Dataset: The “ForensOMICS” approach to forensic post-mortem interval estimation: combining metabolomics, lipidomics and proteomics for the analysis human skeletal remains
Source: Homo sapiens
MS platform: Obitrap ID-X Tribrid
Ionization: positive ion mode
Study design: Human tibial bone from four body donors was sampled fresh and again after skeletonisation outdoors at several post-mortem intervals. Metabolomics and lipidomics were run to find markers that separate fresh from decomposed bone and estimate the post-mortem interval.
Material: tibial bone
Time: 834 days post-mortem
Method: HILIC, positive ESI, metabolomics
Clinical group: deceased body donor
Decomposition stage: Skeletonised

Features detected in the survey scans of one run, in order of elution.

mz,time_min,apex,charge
226.1177,9.39,8.3e4,-
498.2756,9.39,7.3e4,-
485.2820,9.39,7.3e4,-
904.6905,9.39,7.0e4,-
173.4591,9.39,6.8e4,-
349.1825,9.39,6.6e4,-
575.2896,9.39,6.3e4,-
553.3079,9.39,6.3e4,-
538.2973,9.39,6.2e4,-
581.7009,9.39,6.0e4,-
400.2297,9.39,6.0e4,-
836.0845,9.39,6.0e4,-
687.4305,9.39,6.0e4,-
505.8900,9.39,5.9e4,-
709.4427,9.39,5.8e4,-
481.2599,9.39,5.5e4,-
513.8869,9.39,5.4e4,-
116.1065,9.39,5.4e4,-
433.2826,9.39,5.3e4,-
329.1809,9.40,1.4e5,1
172.1074,9.43,2.6e5,1
127.0861,9.43,1.0e5,-
335.2179,9.44,3.1e5,-
194.0894,9.44,2.6e5,1
228.1334,9.44,2.2e5,1
244.2123,9.44,1.2e5,-
155.0810,9.44,1.1e5,-
269.1599,9.44,6.5e4,-
328.1965,9.44,6.2e4,-
483.3751,9.44,5.4e4,-
174.1231,9.46,1.3e5,-
267.1420,9.46,9.9e4,-
245.1599,9.46,8.7e4,-
350.1790,9.46,6.3e4,-
291.1418,9.46,5.6e4,-
242.1491,9.47,1.0e5,-
542.2911,9.47,9.7e4,-
366.1742,9.47,9.1e4,-
400.2181,9.47,8.3e4,-
463.2272,9.47,8.2e4,1
202.1179,9.47,7.5e4,-
167.1537,9.47,7.2e4,-
169.1693,9.47,6.7e4,-
392.1913,9.47,5.4e4,-
427.2401,9.48,8.8e4,1
272.1595,9.48,6.4e4,-
471.2548,9.49,6.8e4,-
356.2032,9.50,2.6e5,1
335.1678,9.50,2.5e5,-
483.2184,9.50,8.0e4,-
522.2631,9.50,6.8e4,-
478.2372,9.50,5.8e4,-
405.1849,9.50,5.7e4,-
500.2816,9.50,5.5e4,-
371.2395,9.51,1.0e5,-
467.2599,9.51,9.2e4,-
314.1811,9.52,1.7e5,-
313.1860,9.52,1.3e5,1
394.2077,9.52,1.1e5,-
415.2292,9.52,6.4e4,-
538.3077,9.52,5.4e4,-
118.0857,9.53,3.1e5,-
246.1915,9.53,9.9e4,-
173.4618,9.53,7.7e4,-
130.1585,9.55,3.1e5,-
380.1900,9.55,2.0e5,1
489.2422,9.55,1.9e5,-
362.9255,9.55,1.7e5,-
165.0628,9.55,1.7e5,-
358.2076,9.55,1.5e5,-
309.1523,9.55,1.2e5,-
227.0994,9.55,1.1e5,-
504.2529,9.55,9.2e4,-
451.2267,9.55,6.6e4,-
144.0779,9.55,6.3e4,-
617.3006,9.55,6.1e4,-
437.2109,9.55,5.8e4,-
342.2123,9.55,5.4e4,-
634.8738,9.55,5.3e4,-
189.1227,9.56,1.2e5,-
118.0858,9.58,3.0e5,-
430.9127,9.58,2.5e5,-
158.9635,9.58,2.0e5,-
566.8866,9.58,1.2e5,-
216.9219,9.58,1.1e5,-
294.9378,9.58,1.1e5,-
424.8961,9.58,7.1e4,-
323.1681,9.58,6.5e4,-
420.8841,9.58,5.9e4,-
702.8611,9.58,5.3e4,-
498.8999,9.59,1.4e5,-
295.1367,9.59,5.3e4,-
281.1001,9.62,1.0e5,-
186.1343,9.63,2.8e5,1
168.0738,9.63,2.2e5,-
243.1443,9.63,2.1e5,1
301.1972,9.63,9.2e4,-
579.2843,9.63,6.0e4,-
115.0861,9.63,5.8e4,-
173.0915,9.64,2.1e5,-
